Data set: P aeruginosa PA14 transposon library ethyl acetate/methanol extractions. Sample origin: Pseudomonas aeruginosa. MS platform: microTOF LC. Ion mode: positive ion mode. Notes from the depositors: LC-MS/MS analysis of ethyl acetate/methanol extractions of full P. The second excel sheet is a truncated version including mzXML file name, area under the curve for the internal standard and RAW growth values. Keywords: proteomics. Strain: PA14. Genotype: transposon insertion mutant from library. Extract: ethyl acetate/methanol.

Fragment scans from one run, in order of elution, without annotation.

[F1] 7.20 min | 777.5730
777.570|100
288.196|7
286.182|5
441.323|3
336.261|2
183.220|2
133.088|2
178.122|2
439.310|2
255.238|2
398.348|2
219.130|2
260.160|2
396.265|2
201.062|2
440.280|2
221.229|1
291.797|1
89.059|1
314.219|1
457.339|1
695.004|1
205.095|1
272.170|1
161.110|1
338.333|1
438.308|1
554.337|1

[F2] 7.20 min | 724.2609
683.231|100
685.234|45
684.235|44
241.191|20
288.184|20
338.336|20
669.208|15
686.235|15
359.041|15
333.031|14
667.211|14
361.037|11
149.016|9
385.262|9
180.033|9
628.195|9
630.182|9
416.111|8
435.117|8
267.166|8
383.054|8
275.111|8
323.149|8
398.336|8
512.377|8
670.200|8
336.028|7
417.123|7

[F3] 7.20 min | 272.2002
272.203|100
184.076|53
159.067|38
185.082|31
270.190|31
172.075|12
173.080|11
186.083|11
160.073|11
238.151|9
175.056|9
199.088|8
215.793|8
200.112|7
241.220|7
142.058|7
176.072|6
244.169|6
146.059|6
198.086|4

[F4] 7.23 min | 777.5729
777.576|100
288.196|45
439.312|23
286.174|14
441.322|11
450.130|10
707.477|10
289.207|9
574.339|9
169.070|9
219.130|9
260.129|9
528.385|9
605.437|8
223.149|7
172.117|7
275.905|7
287.184|7
419.407|7
663.345|7
327.045|6
330.211|6
443.219|6
224.016|6
382.356|6
442.346|6
188.031|5
148.123|5

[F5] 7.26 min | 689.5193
689.517|100
260.164|2
195.097|2
353.279|2
687.694|2
261.148|2
427.294|1
429.307|1
323.195|1
461.424|1
660.214|1
300.197|1
627.370|1
149.133|1
155.179|1
287.177|1
517.454|1
248.059|1
350.338|1
405.248|1
686.446|1
272.159|1
686.308|1

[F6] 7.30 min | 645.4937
645.487|100
474.189|10
288.193|9
224.092|8
133.080|7
611.427|7
286.178|6
102.132|6
213.049|6
121.077|5
274.108|5
441.288|5
471.127|5
552.402|5
643.413|5
261.199|5
326.169|5
473.177|5
475.195|5
209.113|4
394.326|4

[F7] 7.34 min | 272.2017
272.204|100
159.068|63
185.079|43
270.187|41
172.077|28
175.058|26
184.077|22
146.059|10
186.064|10
187.053|9
228.127|9
177.052|8
168.081|7
117.050|7
169.078|7
170.056|6
199.106|6
201.117|6
214.077|6
256.135|6
198.082|5

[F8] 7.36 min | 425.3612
425.360|100
423.325|59
407.296|6
391.263|6
409.290|3
408.290|3
422.323|3
364.180|2
178.063|2
393.281|2
187.149|1
377.225|1
193.090|1
310.196|1
349.253|1
405.376|1

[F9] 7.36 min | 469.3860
469.387|100
172.117|26
314.070|8
286.039|7
102.087|5
327.229|5
116.046|4
208.073|4
466.559|4
241.081|3
295.259|3
309.153|3
312.310|3
356.076|3

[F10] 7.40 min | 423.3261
423.324|100
407.287|12
408.311|5
421.351|4
290.003|3
326.826|3
163.113|3
333.998|2
391.265|2
268.230|2
309.198|2
377.238|2
355.223|2
288.193|2
393.303|2
254.078|2
295.193|1
351.221|1

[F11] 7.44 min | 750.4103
709.376|100
710.386|43
711.381|31
653.316|9
695.364|9
712.383|9
694.351|8
693.358|7
638.885|6
653.028|6
631.400|5
232.140|5
579.262|4
414.254|4
599.570|4
219.120|4
330.223|4
333.183|4
226.955|4
713.395|4
196.096|4
333.078|4
335.071|3
441.302|3
639.304|3
711.553|3
265.201|3
693.527|3

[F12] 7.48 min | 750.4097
709.383|100
710.391|31
711.385|31
712.375|19
693.352|11
88.113|8
694.353|7
89.114|6
653.302|5
696.342|4
695.353|3
215.036|3
385.141|3
407.343|3
266.199|3
117.092|3
654.323|3
321.239|2
345.216|2
333.055|2
419.173|2
491.176|2
86.095|2
180.102|2

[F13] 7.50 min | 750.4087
709.380|100
711.382|47
710.390|41
712.390|19
88.111|9
693.351|8
694.364|5
631.443|4
696.357|3
471.142|3
487.182|3
713.407|3
653.344|2
645.136|2
261.168|2
351.105|2
89.108|2

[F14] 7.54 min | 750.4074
709.378|100
88.111|58
710.389|34
711.384|26
693.362|10
712.380|9
603.195|8
450.169|5
663.377|5
729.016|5
165.951|5
495.266|5
503.198|4
654.346|4
637.322|4
750.399|4
331.149|4
522.220|4
710.575|3
713.350|3
387.199|3
710.237|3

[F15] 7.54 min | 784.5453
122.097|100
123.097|32
495.263|11
124.088|10
607.388|7
663.454|7
551.315|6
116.135|5
782.433|4
439.214|4
552.330|4

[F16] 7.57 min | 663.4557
495.265|100
551.328|75
439.204|72
383.144|37
496.273|26
607.388|21
440.204|18
552.331|15
384.147|11
608.398|11
327.077|8
497.278|5
307.109|5
663.456|4
251.045|4
441.214|3
553.343|3
561.623|3

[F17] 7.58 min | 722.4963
685.439|100
495.266|63
607.390|56
439.202|49
551.325|37
552.328|24
383.134|20
496.267|19
686.440|15
440.198|13
608.398|13
664.461|11
308.122|9
663.455|8
719.565|6
425.104|5
609.383|5
610.402|5
497.268|4
698.991|4
685.058|4
665.455|3

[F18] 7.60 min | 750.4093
709.382|100
711.373|60
88.111|60
710.387|42
89.114|23
712.380|17
693.358|11
695.339|10
726.266|8
568.396|7
685.449|7
442.293|7
691.429|6
90.097|6
495.352|6
653.330|6
631.415|6
336.320|6
227.199|5
713.355|5
401.193|4
694.325|4
711.865|3

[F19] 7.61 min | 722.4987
685.436|100
495.265|32
551.329|30
607.388|28
439.203|23
496.274|18
608.388|17
663.457|13
552.325|12
686.451|9
440.211|7
497.254|6
327.075|6
585.081|6
383.122|5
693.476|4
402.251|4
312.953|4
364.193|4
441.222|3
553.347|3
687.446|3
664.451|3
686.100|2

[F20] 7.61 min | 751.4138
709.378|100
711.385|89
710.385|80
88.112|67
712.384|29
89.115|11
685.444|8
694.361|7
695.352|7
488.185|7
693.341|7
656.321|6
686.424|6
254.058|6
523.205|6
541.343|6
631.402|6
315.053|5
521.238|5
634.430|5
655.326|5
471.169|5
522.264|5
219.092|5
696.332|5
734.362|4
709.081|3
713.400|3

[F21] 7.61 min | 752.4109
709.378|100
710.385|56
711.375|51
88.109|30
712.381|15
693.357|10
653.320|8
619.460|7
695.368|5
383.154|4
597.247|4
695.542|4
720.386|4
694.334|4
698.234|4
463.219|4
552.328|3
655.326|3
133.102|3
523.211|3
535.294|3
709.945|3
713.372|3
685.466|3

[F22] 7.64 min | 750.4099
709.383|100
710.382|50
711.383|32
88.113|14
685.440|13
712.371|10
693.353|8
523.241|6
694.362|6
83.880|6
127.076|5
258.139|5
747.497|5
86.095|4
677.307|4
441.303|4
315.043|4
475.148|4
387.220|4
442.294|4
695.329|4
728.210|4
217.181|3
572.248|3
317.048|3
333.067|3
383.167|3

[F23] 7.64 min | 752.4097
709.384|100
710.383|47
711.378|44
88.110|27
712.380|18
693.358|13
685.441|12
713.386|11
678.336|7
251.080|6
695.381|6
696.349|5
227.204|5
686.447|5
621.429|4
714.361|4
654.315|4
89.116|4
94.066|4
173.139|4
433.086|4
351.103|4
387.209|3
523.227|3
631.430|3
210.147|3
163.107|3
447.159|3

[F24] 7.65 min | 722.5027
685.442|100
439.197|23
495.263|21
607.394|21
496.266|18
686.434|15
608.391|12
551.329|8
440.203|7
383.142|6
663.451|6
607.243|5
292.298|5
260.170|4
499.461|4
582.295|4
664.529|4
626.429|4
172.117|4
309.265|3
327.057|3
609.396|3
552.374|3

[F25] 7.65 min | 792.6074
130.158|100
278.197|11
469.262|10
131.164|9
124.090|8
487.172|8
529.442|8
86.089|8
569.081|7
495.253|7
142.940|7
685.426|7
654.609|6
537.421|6
551.340|6
313.201|6
686.393|6
686.745|5

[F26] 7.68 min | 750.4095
709.382|100
88.110|63
710.383|50
712.374|34
711.375|32
693.354|16
695.347|13
130.155|10
581.258|10
667.225|10
317.059|10
495.295|10
197.974|9
251.090|9
316.061|8
685.440|8
710.244|7
351.078|7
713.417|7
260.160|7
686.461|7
693.493|7
386.192|6
446.284|6
387.208|5

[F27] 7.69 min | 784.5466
122.096|100
124.083|20
123.095|15
495.271|15
664.453|9
363.172|7
608.395|7
194.999|6
442.119|6
453.286|6
220.178|5
260.160|5
369.258|5
607.389|5
435.257|5
443.340|5
496.260|5
648.555|5
550.812|4
651.578|4
663.468|4
130.051|3

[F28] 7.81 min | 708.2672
667.236|100
669.228|65
668.235|42
651.201|26
670.230|20
433.116|20
299.025|20
653.204|17
317.034|12
333.052|12
399.081|11
479.080|11
335.063|10
652.206|10
686.253|9
401.079|9
301.031|9
685.223|8
435.109|8
461.080|8
654.219|8
463.064|8
517.184|8
327.044|7
417.108|7
687.247|7
383.080|7
668.775|7

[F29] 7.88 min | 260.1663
175.061|100
147.067|65
159.061|20
210.128|19
176.066|19
174.053|17
188.070|16
146.062|16
172.083|16
225.994|15
204.092|14
104.048|13
184.079|13
244.119|13
186.086|12

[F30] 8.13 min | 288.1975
288.200|100
286.180|37
175.063|32
186.055|15
186.130|11
160.084|10
232.859|10
187.058|9
188.074|9
132.038|8
240.230|8
201.071|8
227.203|8
230.133|8
231.024|8
243.193|7
260.200|7
144.047|6
228.994|6
218.149|6
146.062|5
174.054|5

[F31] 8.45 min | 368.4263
368.422|100
268.266|12
285.290|7
308.280|6
248.130|6
185.080|6
257.085|5
189.003|5
324.354|4

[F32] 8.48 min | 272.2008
272.201|100
184.073|35
270.184|34
159.070|33
172.075|23
175.068|17
185.082|16
173.089|7
226.120|7
130.068|6
144.086|5
186.083|5
214.120|5
229.140|5
234.848|5
158.059|4
146.059|4
198.091|4
